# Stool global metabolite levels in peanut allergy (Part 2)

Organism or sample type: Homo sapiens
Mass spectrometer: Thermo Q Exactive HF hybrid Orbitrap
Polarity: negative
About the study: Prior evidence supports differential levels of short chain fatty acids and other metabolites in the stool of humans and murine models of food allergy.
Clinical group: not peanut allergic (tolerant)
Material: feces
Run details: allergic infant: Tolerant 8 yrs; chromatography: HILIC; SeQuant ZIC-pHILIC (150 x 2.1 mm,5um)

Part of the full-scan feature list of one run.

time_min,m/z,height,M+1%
11.85,114.0551,6.3e4,-
11.85,110.9634,5.3e4,-
11.85,131.0617,4.9e4,-
11.85,131.0074,4.8e4,-
11.85,349.0889,4.5e4,-
11.85,96.9751,4.5e4,-
11.85,99.0440,4.3e4,-
11.85,88.0246,4.1e4,-
11.87,122.0238,4.4e4,-
11.90,516.1571,2.3e5,19
11.90,271.1411,1.2e5,-
11.90,146.9961,1.1e5,-
11.90,388.1725,1.0e5,15
11.90,115.0026,8.0e4,-
11.90,301.0651,6.5e4,-
11.90,80.9641,4.5e4,-
11.92,142.0502,1.8e5,-
11.92,160.0609,1.2e5,-
11.92,185.0450,8.2e4,-
11.92,210.0404,6.9e4,-
11.92,444.1357,6.7e4,-
11.92,135.0444,6.4e4,-
11.92,129.0549,6.0e4,-
11.92,75.0076,5.8e4,-
11.92,111.0191,5.6e4,-
11.92,235.1703,5.4e4,-
11.92,361.0880,5.1e4,-
11.94,266.0882,8.6e4,-
11.94,528.1566,8.3e4,-
11.94,432.1735,7.8e4,-
11.94,103.0387,6.6e4,-
11.94,134.9603,4.4e4,-
11.94,145.0499,4.2e4,-
11.94,222.0441,4.1e4,-
11.97,203.0668,1.3e5,-
11.97,271.0458,8.5e4,-
11.97,231.0178,7.5e4,-
11.97,276.0723,7.1e4,-
11.97,345.1415,6.9e4,-
11.97,114.0189,6.6e4,-
11.97,115.0391,6.2e4,-
11.97,123.9013,5.0e4,-
11.97,187.9872,4.4e4,-
11.97,331.1260,4.4e4,-
11.97,89.0081,4.1e4,-
11.99,287.0497,2.0e5,-
11.99,318.1302,1.6e5,9
11.99,290.0881,1.3e5,-
11.99,456.1360,1.3e5,-
11.99,216.0121,1.0e5,-
11.99,103.0392,8.3e4,-
11.99,193.5817,7.9e4,-
11.99,133.0266,7.5e4,-
11.99,236.0772,5.1e4,-
11.99,308.1611,5.1e4,-
11.99,125.0237,5.1e4,-
11.99,251.0775,5.0e4,-
11.99,476.1515,4.7e4,-
11.99,218.0124,4.5e4,-
12.02,115.0028,1.3e5,-
12.02,225.0991,7.7e4,-
12.02,131.6700,4.4e4,-
12.04,308.0986,1.2e5,21
12.04,115.0756,9.5e4,-
12.04,315.0391,6.8e4,-
12.04,286.0027,5.3e4,-
12.04,94.9630,5.0e4,-
12.04,309.0826,4.5e4,-
12.04,180.0588,4.2e4,-
12.04,105.9351,4.2e4,-
12.04,275.0886,4.0e4,-
12.04,145.0136,3.9e4,-
12.07,132.0012,2.8e5,-
12.07,299.1361,2.8e5,-
12.07,402.1251,8.3e4,-
12.07,138.0189,6.2e4,-
12.07,203.0014,5.5e4,-
12.07,331.1082,4.2e4,-
12.09,224.0232,1.8e5,-
12.09,239.0671,1.5e5,-
12.09,297.0978,1.4e5,18
12.09,253.1191,1.4e5,16
12.09,202.0352,9.5e4,-
12.09,163.0063,9.0e4,-
12.09,115.0393,6.2e4,-
12.09,148.0611,5.6e4,-
12.09,85.0283,4.3e4,-
12.09,74.9926,4.3e4,-
12.09,249.0978,4.3e4,-
12.09,135.0445,4.1e4,-
12.09,111.5070,4.0e4,-
12.12,163.0067,6.0e4,-
12.12,290.0993,5.9e4,-
12.12,264.0723,4.8e4,-
12.14,228.1714,1.6e5,5
12.14,130.0504,4.7e4,-
12.17,189.0511,9.0e4,-
12.17,205.0348,7.2e4,-
12.17,264.0513,6.9e4,-
12.17,304.1149,6.7e4,-
12.17,321.1301,5.6e4,-
12.17,283.1047,4.8e4,-
12.17,148.0605,4.3e4,-
12.17,89.0384,4.3e4,-
12.17,262.0396,4.2e4,-
12.19,188.9858,1.9e5,-
12.19,80.9736,1.5e5,-
12.19,363.0908,8.8e4,-
12.19,248.0233,7.4e4,-
12.19,247.0459,5.9e4,-
12.19,111.0192,4.7e4,-
12.19,305.0707,4.5e4,-
12.19,559.1995,4.4e4,-
12.19,125.0237,3.9e4,-
12.22,167.0343,8.4e4,-
12.22,111.0079,4.7e4,-
12.22,446.1510,4.5e4,-
12.22,332.0835,3.9e4,-
12.24,182.0123,9.3e4,-
12.24,174.1289,8.4e4,-
12.24,108.0415,7.7e4,-
12.24,117.0407,4.8e4,-
12.24,289.1043,3.9e4,-
12.27,162.0765,1.7e5,-
12.27,174.0457,9.9e4,-
12.27,165.0551,7.2e4,-
12.27,91.0389,5.3e4,-
12.27,76.9689,5.1e4,-
12.27,114.0551,4.5e4,-
12.27,268.0463,4.5e4,-
12.29,203.1032,9.2e4,-
12.29,132.0851,6.4e4,-
12.29,207.0508,5.3e4,-
12.32,260.0233,1.4e5,-
12.32,71.0127,5.7e4,-
12.32,151.5294,5.4e4,-
12.32,129.0550,5.1e4,-
12.34,196.0699,2.7e5,8
12.34,349.1837,1.8e5,12
12.34,175.0848,7.1e4,-
12.34,293.0989,5.7e4,-
12.34,214.0352,5.2e4,-
12.34,133.0329,5.1e4,-
12.34,237.0840,4.7e4,-
12.34,93.0178,4.1e4,-
12.36,99.0077,1.4e5,-
12.36,166.0537,9.1e4,-
12.36,490.1493,6.6e4,-
12.36,299.0982,5.7e4,-
12.36,161.0080,3.9e4,-
12.38,246.1458,7.5e4,-
12.38,205.0353,4.7e4,-
12.38,138.0190,4.6e4,-
12.38,96.9765,4.2e4,-
12.38,258.0706,4.0e4,-
12.40,101.0234,2.5e5,-
12.40,335.1460,1.1e5,-
12.40,95.9792,7.6e4,-
12.40,111.0191,5.5e4,-
12.40,85.0284,5.1e4,-
12.40,103.9980,4.3e4,-
12.40,123.0269,4.1e4,-
12.44,117.0409,2.6e5,-
12.44,147.0618,1.8e5,-
12.44,119.0341,6.8e4,-
12.44,343.1135,6.4e4,-
12.44,74.9926,4.7e4,-
12.44,334.1256,4.4e4,-
12.44,89.0084,4.1e4,-
12.46,124.0066,1.0e5,-
12.46,91.0389,5.7e4,-
12.46,102.0552,4.9e4,-
12.46,94.9965,4.5e4,-
12.48,113.0235,1.1e5,-
12.48,146.9960,9.0e4,-
12.50,203.0668,2.7e5,7
12.50,221.9718,2.3e5,9
12.50,281.0878,1.4e5,-
12.50,147.0605,9.1e4,-
12.50,178.0433,7.5e4,-
12.50,244.1413,7.2e4,-
12.50,358.1618,7.0e4,-
12.50,115.0392,5.8e4,-
12.50,119.0342,5.2e4,-
12.50,306.0828,4.7e4,-
12.50,89.0080,4.5e4,-
12.50,231.0142,4.0e4,-
12.52,263.0771,1.7e5,13
12.52,116.9948,1.2e5,-
12.52,683.2251,1.0e5,22
12.52,230.0126,8.9e4,-
12.52,131.0344,6.8e4,-
12.52,82.5025,6.1e4,-
12.52,202.0828,5.7e4,-
12.52,71.0127,5.6e4,-
12.52,305.1355,4.2e4,-
12.54,143.0343,1.5e5,4
12.54,95.9791,7.1e4,-
12.54,80.0107,5.6e4,-
12.54,114.0552,4.6e4,-
12.54,331.1257,4.3e4,-
12.54,97.0286,4.2e4,-
12.56,243.0484,1.8e5,9
12.56,315.1310,1.3e5,-
12.56,189.0401,9.4e4,-
12.56,292.1150,7.2e4,-
12.56,96.9764,5.4e4,-
12.56,303.0694,5.2e4,-
12.56,157.0136,4.9e4,-
12.56,115.0393,4.9e4,-
12.56,135.0444,4.1e4,-
12.58,216.1350,2.4e5,8
12.58,274.1045,2.1e5,15
12.58,159.0293,8.4e4,-
12.58,266.0881,5.3e4,-
12.58,124.0067,4.8e4,-
12.58,129.0550,4.7e4,-
12.58,171.0406,4.6e4,-
12.58,217.0350,4.0e4,-
12.58,222.0697,4.0e4,-
12.63,76.9689,4.2e4,-
12.65,167.9967,1.2e5,-
12.65,116.0166,1.2e5,-
12.65,113.0235,8.5e4,-
12.65,173.0086,4.8e4,-
12.65,294.0834,4.6e4,-
12.67,159.0293,1.1e5,-
12.67,134.9604,4.8e4,-
12.67,345.1778,4.7e4,-
12.67,89.0384,4.5e4,-
12.67,313.1403,4.4e4,-
12.70,133.0135,1.3e5,-
12.70,91.0387,5.4e4,-
12.70,129.0191,4.1e4,-
12.72,132.0295,2.7e5,-
12.72,124.0067,7.4e4,-
12.74,160.0246,1.1e5,-
12.74,574.1445,4.7e4,-
12.74,128.0346,4.6e4,-
12.76,301.1518,1.2e5,12
12.76,96.9764,4.9e4,-
12.78,246.1458,6.7e4,-
12.78,191.0192,6.7e4,-
12.78,74.9926,5.6e4,-
12.78,246.0728,4.6e4,-
12.78,161.0088,4.4e4,-
12.78,210.0074,4.3e4,-
12.78,333.1052,4.0e4,-
12.81,179.4884,1.3e5,14
12.81,93.0001,3.9e4,-
12.83,230.0304,7.2e4,-
12.85,103.0211,1.1e5,-
12.85,273.1569,4.5e4,-
12.87,178.0716,2.5e5,-
12.87,233.0776,1.8e5,-
12.87,179.0015,1.3e5,-
12.87,91.0389,5.7e4,-
12.87,128.0346,4.4e4,-
12.89,102.9844,1.3e5,-
12.93,225.0070,8.9e4,-
12.93,445.1195,6.7e4,-
12.93,111.9990,5.2e4,-
12.95,389.1239,1.1e5,30
12.95,129.0550,4.1e4,-
12.95,114.0552,4.0e4,-
12.97,247.0305,1.4e5,-
12.97,95.9792,7.9e4,-
12.97,194.0579,6.4e4,-
12.97,289.1404,6.3e4,-
12.97,94.9960,4.1e4,-
12.99,102.9837,2.7e5,2
12.99,315.1309,1.3e5,13
13.02,219.0617,6.7e4,-
13.02,91.0389,6.0e4,-
13.02,110.9843,4.4e4,-
13.04,287.1359,2.0e5,10
13.04,103.0218,1.7e5,-
13.04,113.0235,6.8e4,-
13.04,260.0887,6.5e4,-
13.04,286.0680,6.4e4,-
13.06,132.0295,6.1e4,-
13.11,131.0343,6.7e4,-
13.11,111.0191,5.5e4,-
13.11,247.0456,4.0e4,-
13.11,349.1613,4.0e4,-
13.13,202.1191,1.6e5,9
13.15,200.9858,2.0e5,7
13.15,232.1299,7.8e4,14
13.15,307.1510,6.7e4,-
13.15,71.0127,4.7e4,-
13.17,122.9668,4.4e4,-
13.17,89.0386,4.3e4,-
13.17,94.9963,4.0e4,-
13.19,260.1251,8.4e4,13
13.19,259.1410,5.7e4,-
13.19,93.0002,4.7e4,-
13.21,230.1255,6.8e4,-
13.21,288.1313,4.7e4,-
13.23,115.0756,1.4e5,-
13.23,151.0394,8.3e4,-
13.23,145.0136,5.4e4,-
13.23,129.0550,4.0e4,-
13.25,133.0400,7.6e4,12
13.27,89.0083,4.1e4,-
13.29,165.0188,1.0e5,-
13.29,205.0348,5.0e4,-
13.36,302.1470,7.1e4,13
13.38,230.9965,1.0e5,9
13.38,87.0077,6.4e4,-
13.40,91.0389,6.5e4,-
13.40,173.0243,4.8e4,-
13.40,90.0267,4.2e4,-
13.44,92.0206,5.3e4,-
13.48,203.0669,1.9e5,-
13.48,129.9993,1.5e5,-
13.50,345.2142,1.6e5,-
13.53,217.0350,5.9e4,-
13.53,122.0239,5.7e4,-
13.55,261.0074,2.0e5,-
13.55,274.1408,2.0e5,9
13.55,191.0193,1.8e5,4
13.55,217.1190,7.2e4,-
13.57,152.0126,7.1e4,-
13.59,152.9857,8.4e4,-
13.61,91.0388,5.8e4,-
13.66,252.9810,5.7e4,11
13.66,230.0304,4.3e4,-
13.66,114.0552,4.1e4,-
13.68,152.0125,7.4e4,-
13.70,125.9861,6.7e4,-
13.74,189.0512,8.7e4,-
13.76,225.0513,6.0e4,12
13.76,380.1422,4.5e4,-
13.78,244.1665,2.4e5,8
13.78,339.1283,1.9e5,14
13.78,90.0267,4.6e4,-
13.81,129.0550,4.5e4,-
13.83,132.0294,1.1e5,-
13.83,74.9926,7.8e4,-
13.83,317.0460,4.0e4,-
13.85,225.0071,1.2e5,-
13.85,89.0083,4.3e4,-
13.87,96.9763,4.0e4,-
13.89,132.0295,9.4e4,-
13.95,359.1194,2.5e5,10
13.95,92.0206,6.0e4,-
13.95,114.0552,4.3e4,-
13.97,91.0389,5.5e4,-
13.97,199.9687,4.2e4,-
14.01,357.1037,5.1e4,-
14.03,91.0389,5.2e4,-
14.03,422.1148,4.5e4,-
14.06,146.9653,4.1e4,-
14.06,275.1361,4.1e4,-
14.08,117.0185,6.1e4,-
14.08,93.0179,4.0e4,-
14.14,111.0191,4.4e4,-
14.19,307.1511,2.0e5,11
14.21,203.0557,2.8e5,4
14.21,185.9987,1.8e5,6
14.21,276.0724,6.4e4,9
14.21,134.9604,5.0e4,-
14.21,96.9763,3.9e4,-
14.23,114.9938,1.5e5,-
14.23,149.0084,9.8e4,-
14.23,151.0394,7.1e4,-
14.23,89.0388,3.9e4,-
14.27,259.0128,1.2e5,8
14.29,188.9935,1.3e5,17
14.29,91.0388,6.4e4,-
14.29,203.1033,6.2e4,11
14.32,117.0185,5.6e4,-
14.38,665.2145,1.2e5,25
14.38,243.0178,1.1e5,-
14.38,96.9763,4.3e4,-
14.38,129.0550,3.9e4,-
14.40,129.9992,1.4e5,-
14.42,142.4970,1.2e5,-
14.42,286.0026,1.0e5,-
14.42,168.9807,7.3e4,-
14.44,241.0020,6.8e4,10
14.48,154.0139,1.6e5,5
14.48,114.0552,4.0e4,-
14.50,181.0136,6.4e4,-
14.54,172.9574,9.7e4,-
14.54,96.9763,4.4e4,-
14.57,162.9595,5.3e4,-
14.57,228.9315,4.7e4,-
14.57,184.9675,4.6e4,-
14.59,76.9689,4.7e4,-
14.61,143.1183,1.5e5,-
14.61,95.9791,8.9e4,-
14.63,166.9568,1.0e5,-
14.63,156.9425,7.4e4,-
14.63,146.9653,6.9e4,-
14.65,188.9389,8.9e4,-
14.65,122.9667,8.6e4,-
14.65,235.9532,5.3e4,-
14.67,275.0885,1.2e5,14
14.75,203.0556,7.6e4,-
